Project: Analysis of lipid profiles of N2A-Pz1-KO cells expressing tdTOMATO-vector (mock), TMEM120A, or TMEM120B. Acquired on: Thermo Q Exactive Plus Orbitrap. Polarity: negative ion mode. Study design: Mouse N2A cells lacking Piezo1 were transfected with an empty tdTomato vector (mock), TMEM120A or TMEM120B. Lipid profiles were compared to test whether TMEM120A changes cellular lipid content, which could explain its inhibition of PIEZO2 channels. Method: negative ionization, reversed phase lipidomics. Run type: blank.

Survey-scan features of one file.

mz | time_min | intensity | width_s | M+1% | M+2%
404.267 | 11.82 | 2.2e4 | 13 | - | -
433.255 | 11.83 | 5.1e4 | 11 | - | -
331.266 | 11.83 | 4.7e4 | 12 | - | -
352.255 | 11.83 | 3.1e4 | 9 | - | -
373.275 | 11.85 | 4.5e4 | 19 | - | -
410.993 | 11.85 | 2.3e4 | 20 | - | -
376.976 | 11.85 | 1.9e4 | 19 | - | -
532.931 | 11.86 | 1.8e4 | 16 | - | -
475.175 | 11.86 | 1.7e4 | 11 | - | -
404.987 | 11.88 | 2.5e4 | 17 | - | -
489.190 | 11.88 | 1.9e4 | 3 | - | -
358.995 | 11.89 | 2.8e4 | 19 | - | -
511.017 | 11.89 | 2.5e4 | 29 | - | -
482.756 | 11.89 | 2.0e4 | 20 | 65 | -
498.970 | 11.90 | 6.1e4 | 39 | - | -
450.045 | 11.90 | 2.8e4 | 32 | - | -
370.304 | 11.91 | 1.8e4 | 6 | - | -
440.998 | 11.93 | 1.8e4 | 16 | - | -
388.984 | 11.93 | 1.8e4 | 11 | - | -
268.942 | 11.93 | 1.7e4 | 7 | - | -
403.000 | 11.94 | 3.8e4 | 35 | - | -
362.981 | 11.94 | 5.5e4 | 35 | - | -
347.011 | 11.95 | 1.8e4 | 25 | - | -
444.985 | 11.96 | 3.9e4 | 23 | - | -
517.029 | 11.96 | 2.3e4 | 24 | - | -
307.264 | 11.96 | 2.1e4 | 21 | - | -
531.044 | 11.97 | 7.1e4 | 32 | - | -
235.022 | 12.00 | 3.3e4 | 22 | - | -
610.903 | 12.00 | 1.7e4 | 10 | - | -
353.023 | 12.00 | 4.7e4 | 34 | - | -
307.997 | 12.00 | 4.3e4 | 35 | - | -
424.997 | 12.02 | 2.6e4 | 29 | - | -
404.987 | 12.05 | 3.0e4 | 7 | - | -
215.922 | 12.05 | 1.9e4 | 10 | - | -
403.285 | 12.05 | 1.8e4 | 19 | - | -
342.994 | 12.07 | 3.4e4 | 20 | - | -
485.003 | 12.07 | 2.6e4 | 35 | - | -
475.174 | 12.07 | 1.8e4 | 9 | - | -
508.991 | 12.08 | 1.8e4 | 21 | - | -
322.981 | 12.09 | 3.8e4 | 30 | - | -
411.384 | 12.09 | 2.4e4 | 7 | - | -
514.982 | 12.09 | 2.3e4 | 18 | - | -
599.032 | 12.10 | 1.9e4 | 12 | - | -
595.119 | 12.11 | 1.8e4 | 5 | - | -
472.004 | 12.12 | 2.8e4 | 27 | - | -
241.181 | 12.13 | 2.4e4 | 33 | - | -
620.414 | 12.13 | 7.8e4 | 5 | 39 | -
320.997 | 12.13 | 5.9e4 | 38 | - | -
644.436 | 12.13 | 3.0e4 | 5 | - | -
613.048 | 12.13 | 3.0e4 | 31 | - | -
593.060 | 12.13 | 1.8e4 | 19 | - | -
447.060 | 12.14 | 3.8e4 | 4 | - | -
398.982 | 12.14 | 2.6e4 | 8 | - | -
200.961 | 12.14 | 2.5e4 | 3 | - | -
385.313 | 12.14 | 2.3e4 | 9 | - | -
313.164 | 12.14 | 1.9e4 | 5 | - | -
239.096 | 12.14 | 1.7e4 | 13 | - | -
444.070 | 12.15 | 3.6e4 | 7 | - | -
255.197 | 12.15 | 2.9e4 | 4 | - | -
634.399 | 12.15 | 2.8e4 | 5 | - | -
217.962 | 12.16 | 2.8e4 | 3 | - | -
432.867 | 12.18 | 7.1e4 | 3 | - | -
612.279 | 12.18 | 6.1e4 | 3 | - | -
653.143 | 12.18 | 6.0e4 | 7 | - | -
475.030 | 12.20 | 7.6e4 | 11 | - | -
297.047 | 12.21 | 7.6e4 | 6 | - | -
457.332 | 12.23 | 6.3e4 | 4 | - | -
561.486 | 12.26 | 7.9e4 | 8 | - | -
221.023 | 12.26 | 7.4e4 | 8 | - | -
425.223 | 12.28 | 8.0e4 | 7 | - | -
239.129 | 12.29 | 7.0e4 | 7 | - | -
467.006 | 12.30 | 7.3e4 | 8 | - | -
270.252 | 12.31 | 8.1e4 | 6 | - | -
391.284 | 12.31 | 5.8e4 | 6 | - | -
283.567 | 12.31 | 4.8e4 | 4 | - | -
424.229 | 12.32 | 6.3e4 | 6 | - | -
381.255 | 12.32 | 5.7e4 | 4 | - | -
211.134 | 12.32 | 5.6e4 | 6 | - | -
352.254 | 12.32 | 5.5e4 | 5 | - | -
233.081 | 12.32 | 7.4e4 | 6 | - | -
288.997 | 12.32 | 7.2e4 | 3 | - | -
282.252 | 12.33 | 6.9e4 | 4 | - | -
286.038 | 12.33 | 5.6e4 | 4 | - | -
369.301 | 12.33 | 5.4e4 | 7 | - | -
1060.780 | 12.33 | 5.0e4 | 4 | - | -
201.113 | 12.33 | 3.7e4 | 5 | - | -
202.982 | 12.33 | 3.2e4 | 13 | - | -
257.240 | 12.34 | 7.8e4 | 5 | - | -
547.231 | 12.35 | 4.6e4 | 5 | - | -
289.031 | 12.35 | 4.5e4 | 5 | - | -
447.060 | 12.35 | 3.9e4 | 5 | - | -
545.247 | 12.35 | 3.2e4 | 8 | - | -
306.045 | 12.36 | 4.7e4 | 5 | - | -
239.094 | 12.36 | 4.0e4 | 4 | - | -
327.180 | 12.36 | 3.8e4 | 6 | - | -
815.541 | 12.36 | 3.5e4 | 6 | - | -
451.248 | 12.36 | 3.2e4 | 5 | - | -
232.085 | 12.37 | 6.7e4 | 3 | - | -
673.294 | 12.37 | 5.2e4 | 9 | - | -
369.245 | 12.37 | 5.2e4 | 6 | - | -
